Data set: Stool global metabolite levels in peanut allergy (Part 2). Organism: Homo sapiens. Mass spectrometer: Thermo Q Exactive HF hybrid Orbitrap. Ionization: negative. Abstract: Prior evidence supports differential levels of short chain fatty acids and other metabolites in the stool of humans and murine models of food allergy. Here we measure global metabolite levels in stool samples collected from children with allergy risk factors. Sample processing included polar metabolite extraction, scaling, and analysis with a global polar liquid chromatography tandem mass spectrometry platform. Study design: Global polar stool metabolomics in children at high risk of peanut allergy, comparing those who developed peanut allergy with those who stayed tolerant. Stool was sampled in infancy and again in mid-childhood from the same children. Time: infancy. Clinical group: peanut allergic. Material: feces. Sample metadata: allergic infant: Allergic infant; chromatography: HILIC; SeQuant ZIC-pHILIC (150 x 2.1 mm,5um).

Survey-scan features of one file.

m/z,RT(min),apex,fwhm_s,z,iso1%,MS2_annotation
191.056,8.07,3.5e5,20,-,-,
163.098,8.10,8.1e6,12,1,10,
165.076,8.10,3.3e6,19,1,7,
131.090,8.10,9.9e5,15,-,-,
126.019,8.10,3.9e5,10,-,-,
367.136,8.15,4.2e5,13,1,13,
203.067,8.19,1.8e6,15,1,8,
190.072,8.19,7.8e5,12,-,-,
119.034,8.21,2.7e7,13,1,2,
159.077,8.21,2.3e7,16,1,3,
163.024,8.21,2.6e6,14,-,-,
291.089,8.21,1.3e6,12,-,-,
154.057,8.21,5.3e5,14,-,-,
163.022,8.24,2.1e6,8,-,-,
148.043,8.27,5.2e6,16,1,3,
189.040,8.30,1.7e7,14,1,4,
124.991,8.30,2.5e6,11,-,-,
259.130,8.32,5.8e6,27,1,8,C11H19N2O5-
203.082,8.32,4.4e6,16,1,7,
102.019,8.32,3.2e5,13,-,-,
319.115,8.35,3.1e5,12,1,15,
185.022,8.37,3.2e6,12,1,3,
172.061,8.37,5.3e5,14,1,7,
321.100,8.37,3.7e5,18,-,-,
155.046,8.42,6.2e6,15,1,4,
384.151,8.45,3.9e6,13,1,9,C14H26NO11-
244.094,8.45,5.1e5,15,1,7,
292.104,8.45,3.3e5,15,1,30,
99.008,8.45,3.2e5,9,-,-,
161.009,8.47,4.0e6,13,1,3,
396.151,8.47,1.6e6,18,1,12,
382.099,8.47,5.0e5,13,1,11,
99.008,8.47,3.8e5,13,-,-,
146.045,8.54,4.8e6,15,1,2,
75.008,8.54,1.4e6,14,-,-,
101.023,8.54,1.4e6,38,1,2,
315.095,8.54,5.5e5,21,1,8,
100.985,8.54,4.4e5,24,-,-,
189.076,8.56,3.1e6,17,1,5,
121.050,8.56,2.8e6,17,1,2,
100.039,8.56,1.2e6,20,1,3,
71.013,8.56,5.7e5,21,-,-,
220.082,8.56,4.1e5,21,-,-,
170.996,8.56,3.8e5,12,-,-,
150.992,8.56,3.6e5,8,-,-,
179.056,8.59,1.8e7,17,1,5,
149.045,8.59,2.0e6,24,1,3,
400.146,8.59,1.1e6,15,1,11,
151.025,8.62,3.4e7,18,1,5,
188.067,8.62,1.1e6,12,-,-,
145.061,8.62,5.9e5,14,-,-,
372.116,8.62,4.8e5,18,1,12,
303.060,8.62,3.5e5,16,1,10,
151.059,8.64,3.5e5,15,-,-,
150.992,8.67,3.2e5,12,1,3,
177.040,8.72,3.6e6,18,1,3,
173.056,8.77,7.2e5,13,1,4,
193.071,8.79,1.8e6,15,1,3,
276.055,8.79,4.5e5,15,1,9,
175.072,8.83,3.9e6,15,1,3,
205.071,8.83,9.0e5,15,1,4,
132.066,8.86,3.4e5,11,-,-,
165.076,8.88,4.5e5,15,1,5,
150.042,8.88,3.3e5,13,-,-,
144.975,8.90,3.4e5,109,-,-,
90.970,8.97,3.6e5,49,-,-,
278.070,9.02,4.8e5,12,1,8,
283.078,9.05,3.7e6,25,-,-,
128.071,9.05,3.4e6,16,1,3,
222.040,9.07,4.3e5,15,1,12,
116.071,9.14,6.6e7,17,1,6,
122.085,9.14,4.3e5,15,-,-,
105.018,9.16,6.9e6,15,1,1,
253.093,9.16,6.8e6,17,1,6,
370.135,9.16,1.4e6,15,1,13,
316.088,9.16,3.6e5,18,1,12,
149.045,9.19,2.1e7,18,1,3,
116.093,9.19,8.4e5,6,-,-,
244.094,9.19,3.7e5,15,1,9,
171.029,9.22,2.6e6,15,1,4,
178.034,9.22,5.9e5,19,2,13,
289.104,9.22,5.3e5,15,-,-,
357.076,9.22,4.6e5,17,1,15,
277.087,9.32,3.8e7,14,1,10,gamma-Glutamylmethionine; C10H18N2O5S [M-H]-
177.040,9.32,3.7e6,21,1,3,
299.068,9.32,6.4e5,14,1,9,
555.180,9.32,5.8e5,9,1,27,
128.035,9.32,4.9e5,14,1,3,
165.040,9.32,3.4e5,13,-,-,
138.039,9.35,4.4e5,13,-,-,
114.034,9.37,4.2e5,16,1,12,
398.130,9.37,3.5e5,23,1,18,
114.055,9.43,4.3e7,16,1,5,
209.066,9.43,6.3e5,10,1,6,
132.029,9.47,1.5e6,12,-,-,
216.087,9.47,9.2e5,12,1,6,
114.077,9.47,4.9e5,6,1,6,
114.032,9.47,3.9e5,7,-,-,
187.108,9.50,1.1e6,13,1,7,
216.033,9.52,4.3e5,17,1,8,
356.120,9.54,4.8e6,13,1,7,
151.061,9.54,9.7e5,15,1,3,
135.000,9.54,6.6e5,8,-,-,
295.084,9.54,5.3e5,12,1,11,
180.066,9.57,6.0e6,16,1,5,Tyrosine; C9H11NO3 [M-H]-
190.093,9.57,6.7e5,16,-,-,
135.056,9.57,3.5e5,6,-,-,
135.029,9.62,5.7e7,18,1,4,
175.061,9.62,5.5e6,18,1,4,
271.067,9.62,8.0e5,10,1,8,
279.053,9.62,7.0e5,10,1,7,
303.058,9.64,1.2e6,12,1,7,
276.055,9.64,1.0e6,12,1,8,
167.059,9.67,4.7e5,6,1,5,
166.980,9.67,3.5e5,6,-,-,
290.088,9.67,3.4e5,20,1,12,
245.114,9.69,7.7e5,12,1,8,
167.059,9.71,5.6e5,12,1,4,
167.020,9.74,5.4e7,15,1,6,
335.050,9.74,7.1e6,14,1,6,C10H7N8O6-
189.002,9.76,6.0e5,15,1,6,
168.018,9.76,5.1e5,14,1,7,
251.003,9.76,3.4e5,15,-,-,
119.034,9.80,6.4e5,15,-,-,
333.069,9.85,1.0e6,11,1,10,
163.024,9.85,5.3e5,11,-,-,
165.078,9.85,3.5e5,18,-,-,
100.039,9.85,3.4e5,26,-,-,
386.131,9.87,4.9e6,13,1,8,
165.040,9.92,3.9e7,15,1,5,
249.061,9.92,6.4e5,20,1,7,
101.023,9.92,5.5e5,18,-,-,
191.056,9.92,4.2e5,18,1,6,
222.098,9.94,4.0e5,13,1,8,
206.103,9.97,2.4e6,14,1,5,
144.102,9.97,9.3e5,14,1,4,
149.045,10.02,5.2e6,15,1,3,
327.130,10.05,5.9e6,15,1,9,
173.093,10.05,1.6e6,14,1,4,
179.056,10.17,5.2e6,15,1,3,
256.059,10.17,2.0e6,11,1,5,
363.107,10.17,1.6e6,10,1,8,
215.032,10.17,4.2e5,11,1,4,
96.969,10.20,6.8e6,15,1,1,
138.019,10.20,2.9e6,19,1,3,
85.028,10.20,4.0e5,22,-,-,
102.055,10.22,3.2e6,16,1,1,
129.018,10.24,7.0e6,20,1,3,
202.072,10.26,1.9e6,13,1,5,
195.811,10.31,1.5e6,4,-,-,
199.805,10.31,8.3e5,4,-,-,
90.970,10.33,7.3e5,59,-,-,
321.083,10.35,1.2e6,12,1,8,C12H17O10-
100.985,10.39,9.3e5,72,-,-,
157.036,10.39,7.1e5,12,1,3,
308.099,10.46,4.0e6,15,1,8,
144.975,10.46,4.0e5,95,-,-,
88.039,10.55,1.9e6,15,1,1,
231.099,10.55,1.3e6,16,-,-,C9H15N2O5-
205.035,10.55,9.6e5,13,1,5,
151.025,10.60,3.1e6,15,1,3,
165.040,10.66,3.6e7,18,1,5,
181.071,10.66,5.9e6,17,1,4,
347.120,10.66,1.0e6,12,1,9,
355.105,10.66,4.2e5,11,1,12,
177.040,10.68,3.9e5,17,1,5,
165.001,10.73,3.9e5,13,-,-,
175.061,10.75,8.2e6,14,1,5,
188.056,10.75,4.3e6,18,1,5,
230.013,10.75,3.9e5,14,1,8,
345.103,10.75,3.7e5,14,1,13,
407.096,10.78,7.2e5,16,1,11,
298.114,10.88,2.1e6,10,1,7,
118.050,10.90,9.5e6,13,1,2,
334.126,10.93,4.2e5,19,1,15,
154.061,10.97,1.3e7,17,1,4,
163.073,10.97,9.7e5,14,-,-,
195.051,11.00,4.3e6,51,1,3,
342.141,11.00,2.4e6,25,-,-,
317.147,11.00,3.2e5,16,1,18,
189.062,11.03,2.9e6,10,1,3,
325.114,11.03,6.4e5,33,-,-,
146.056,11.03,6.2e5,14,1,4,
144.066,11.03,4.4e5,21,1,8,
103.050,11.03,3.2e5,10,-,-,
162.076,11.05,3.4e7,20,1,6,
161.045,11.05,2.9e7,19,1,5,
165.019,11.12,7.7e6,16,1,6,
89.043,11.12,4.7e5,8,1,10,
121.029,11.12,4.7e5,14,-,-,
162.114,11.12,3.2e5,7,-,-,
218.067,11.14,1.2e7,14,1,6,
148.061,11.14,7.2e5,16,1,7,
262.104,11.16,8.3e5,14,1,8,
191.056,11.16,8.1e5,14,-,-,
88.024,11.16,4.4e5,6,-,-,
101.023,11.18,5.6e5,45,1,3,
88.039,11.21,3.5e7,15,1,3,
170.045,11.21,4.1e6,11,1,4,
242.052,11.23,1.8e6,13,1,4,
193.035,11.23,1.1e6,13,1,4,
368.120,11.23,7.5e5,13,1,11,
113.024,11.23,7.5e5,41,1,4,
71.013,11.23,5.5e5,41,-,-,
179.056,11.25,3.4e6,41,1,3,
88.054,11.28,4.2e5,8,-,-,
293.081,11.30,1.3e6,12,1,9,C10H17N2O6S-
507.150,11.30,4.1e5,19,-,-,
188.056,11.35,5.7e7,17,1,8,
304.071,11.37,7.5e5,17,-,-,
188.009,11.37,5.6e5,18,1,8,
188.102,11.37,5.2e5,12,1,9,
145.050,11.37,3.9e5,16,-,-,
313.071,11.39,3.6e5,13,-,-,
124.006,11.41,2.1e7,18,1,1,
188.103,11.41,4.9e5,10,1,9,
249.022,11.44,3.5e5,11,-,-,
217.083,11.46,9.6e5,13,1,6,
100.985,11.46,5.7e5,38,-,-,
145.061,11.49,2.2e6,12,-,-,
204.051,11.53,2.5e6,15,1,4,
187.109,11.53,9.6e5,12,1,5,
200.056,11.62,8.4e5,11,1,6,
146.013,11.62,8.1e5,4,-,-,
264.055,11.65,3.5e5,12,-,-,
249.061,11.67,6.0e5,17,1,9,
168.027,11.70,2.2e6,17,1,3,
152.059,11.70,9.5e5,13,-,-,
293.099,11.70,3.6e5,13,1,13,
146.045,11.72,1.5e8,16,1,6,
102.055,11.72,3.5e6,18,1,2,
128.034,11.72,2.9e6,14,1,3,
173.093,11.72,7.4e5,14,1,8,
131.034,11.75,2.5e6,16,-,-,
146.077,11.75,1.6e6,13,1,6,
146.012,11.75,1.2e6,13,1,7,
315.081,11.75,1.1e6,13,1,13,
173.998,11.78,5.5e5,14,1,4,
250.058,11.78,4.5e5,13,1,11,
174.081,11.78,4.0e5,8,-,-,
174.040,11.80,5.3e7,16,1,6,
177.040,11.80,1.2e6,21,1,4,
262.104,11.80,1.0e6,15,1,10,
247.093,11.80,7.3e5,14,1,9,
130.050,11.80,5.1e5,15,1,4,
146.078,11.84,7.4e5,6,-,-,
174.083,11.84,4.3e5,6,-,-,
174.000,11.84,4.0e5,11,1,5,
116.071,11.96,3.9e6,17,1,2,
147.061,11.96,1.0e6,6,-,-,
132.029,11.98,8.4e7,15,1,4,
265.057,11.98,6.4e6,15,1,6,
154.011,11.98,1.0e6,15,1,3,
287.049,11.98,4.9e5,12,1,11,
146.997,12.01,1.1e6,12,-,-,
132.003,12.01,6.8e5,14,1,6,
137.040,12.01,6.5e5,14,-,-,
156.029,12.03,8.1e6,14,1,3,
620.205,12.03,1.4e6,17,1,22,
146.996,12.03,1.2e6,9,-,-,
132.057,12.03,9.3e5,11,-,-,
307.078,12.03,6.4e5,12,1,12,
308.099,12.03,4.6e5,15,1,21,
86.516,12.03,4.3e5,10,-,-,
349.089,12.06,5.3e5,12,1,13,
74.024,12.09,5.1e6,16,1,1,
142.050,12.11,6.5e5,11,-,-,
202.035,12.11,4.3e5,12,1,7,
173.009,12.13,8.0e6,12,1,4,
104.034,12.13,2.2e6,10,-,-,
234.025,12.16,5.8e5,15,1,9,
165.055,12.18,1.1e6,11,1,7,
487.167,12.23,1.0e7,30,1,14,
260.023,12.23,1.7e6,16,1,8,
116.995,12.23,6.8e5,7,-,-,
325.114,12.26,7.0e5,29,1,14,
112.039,12.29,3.8e5,34,-,-,
174.088,12.32,1.5e7,14,1,4,
116.995,12.32,3.0e6,14,-,-,
146.996,12.32,2.6e6,16,-,-,
131.082,12.32,1.9e6,12,1,5,
117.041,12.32,1.2e6,12,1,13,
635.204,12.32,5.6e5,21,1,26,
662.263,12.32,4.3e5,13,1,24,
267.072,12.32,3.5e5,16,-,-,
73.028,12.34,4.7e6,14,1,1,
147.061,12.34,2.8e6,17,1,5,
99.008,12.34,1.8e6,14,1,2,
295.067,12.34,9.8e5,14,1,10,
303.053,12.34,9.0e5,13,1,14,
103.039,12.34,8.3e5,17,-,-,
190.017,12.34,3.4e5,29,-,-,
203.067,12.34,3.4e5,11,-,-,
117.018,12.38,2.6e8,14,1,5,
147.029,12.38,2.4e8,18,1,6,
300.350,12.38,5.5e5,10,-,-,
129.018,12.40,1.3e7,18,1,3,
334.126,12.40,4.1e5,14,1,9,
169.011,12.40,3.4e5,17,-,-,
146.045,12.49,3.8e5,10,-,-,
177.040,12.51,4.2e5,17,1,10,
117.041,12.53,8.3e5,10,-,-,
146.046,12.55,4.9e5,13,-,-,
122.024,12.58,4.5e5,17,-,-,
114.055,12.64,5.4e5,138,-,-,
101.023,12.71,1.2e6,15,1,2,
145.013,12.73,6.5e6,14,1,3,
259.013,12.79,5.6e5,20,-,-,
633.225,12.90,5.2e5,37,-,-,
103.003,12.92,1.3e7,15,1,3,
193.035,13.02,9.4e5,23,1,4,
133.041,13.13,8.0e5,7,1,5,
132.985,13.13,5.2e5,8,-,-,
115.003,13.18,3.5e6,14,1,2,
133.013,13.20,6.7e7,16,1,5,
690.247,13.24,7.4e6,25,1,23,
243.051,13.28,1.8e6,13,1,6,
133.041,13.28,4.7e5,8,-,-,
87.008,13.28,4.1e5,14,-,-,
132.986,13.32,3.2e5,9,-,-,
129.999,13.37,1.2e6,17,-,-,
130.086,13.37,5.5e5,359,1,3,
261.008,13.39,6.4e5,16,-,-,
73.028,13.41,3.2e5,70,-,-,
179.056,13.52,3.0e6,16,1,4,
285.132,13.84,4.1e5,14,1,6,
649.220,14.02,5.4e5,22,1,21,
168.981,14.41,3.2e5,11,-,-,
236.023,14.48,8.0e5,13,1,4,
421.066,14.58,6.2e6,35,1,11,
205.035,14.58,3.7e5,15,1,4,
215.056,14.75,7.4e5,11,1,5,
88.987,14.83,2.0e6,19,1,1,
259.013,14.83,3.8e5,12,1,4,
194.927,14.94,6.5e6,9,1,0,
138.970,14.94,1.2e6,9,1,1,
96.959,14.96,1.5e7,13,1,0,
118.941,14.96,6.8e5,15,-,-,
216.909,15.00,3.6e5,13,-,-,
191.019,15.07,1.7e7,20,1,7,
173.009,15.07,1.4e6,11,1,3,
143.118,15.15,5.8e5,19,1,5,
174.982,15.25,4.5e5,8,1,9,
175.024,15.30,5.3e7,15,1,7,
157.013,15.32,3.2e6,15,1,4,
197.006,15.32,3.5e5,14,1,6,
175.066,15.36,5.3e5,10,1,6,
174.983,15.40,3.7e5,6,1,6,
129.102,15.82,1.2e6,27,1,3,
307.151,16.01,7.9e5,41,1,8,
173.009,16.28,5.1e5,12,1,3,
129.018,16.28,4.4e5,12,1,3,
136.076,17.22,7.9e5,51,1,4,
131.082,17.54,1.9e6,24,1,3,
147.029,18.59,1.3e6,10,-,-,
117.018,18.59,1.1e6,5,-,-,
163.061,18.59,6.1e5,5,-,-,
156.942,18.66,4.5e5,191,-,-,
110.071,19.01,7.9e5,60,-,-,
146.965,19.18,8.5e5,56,-,-,
145.097,19.30,1.4e7,21,1,6,
185.090,19.30,3.2e5,22,1,5,
229.080,19.30,3.2e5,22,1,7,
173.104,20.37,4.1e6,27,-,-,
183.112,20.37,5.1e5,22,-,-,
117.018,21.73,7.2e5,9,-,-,
156.942,26.32,7.4e5,416,-,-,
188.939,26.40,6.7e6,23,-,-,
122.967,26.40,6.2e6,27,1,1,
228.932,26.40,3.5e6,21,1,2,
294.904,26.40,1.2e6,20,1,3,
80.011,26.40,9.6e5,29,-,-,
206.949,26.40,7.8e5,21,1,3,
400.868,26.40,6.6e5,38,-,-,
334.896,26.40,5.7e5,23,-,-,
96.987,26.40,5.5e5,23,-,-,
222.915,26.40,3.2e5,40,-,-,
100.985,26.42,1.4e7,37,-,-,
166.957,26.42,7.9e6,27,1,1,
144.975,26.42,7.9e6,36,-,-,
162.959,26.42,5.1e6,24,1,1,
184.967,26.42,3.7e6,28,1,1,
272.922,26.47,7.1e5,19,1,3,
140.977,26.47,6.0e5,27,-,-,
146.965,27.13,3.9e5,45,-,-,
72.969,27.61,7.0e5,7,-,-,
72.969,27.79,1.5e6,11,-,-,
138.941,27.79,7.8e5,39,-,-,
182.931,27.82,1.3e6,40,1,2,
220.887,27.82,1.2e6,28,-,-,
160.949,27.84,1.5e7,31,1,1,
116.959,27.84,1.3e7,32,1,0,
139.975,27.84,4.9e6,30,-,-,
198.905,27.84,4.6e6,26,1,1,
236.861,27.84,2.9e6,22,1,1,
95.985,27.84,2.8e6,31,1,1,
260.906,27.84,1.5e6,23,1,3,
172.916,27.84,6.1e5,39,-,-,
298.861,27.84,5.5e5,20,-,-,
336.818,27.84,4.4e5,20,-,-,
154.915,27.86,1.5e6,23,-,-,
162.947,27.94,1.0e6,28,-,-,
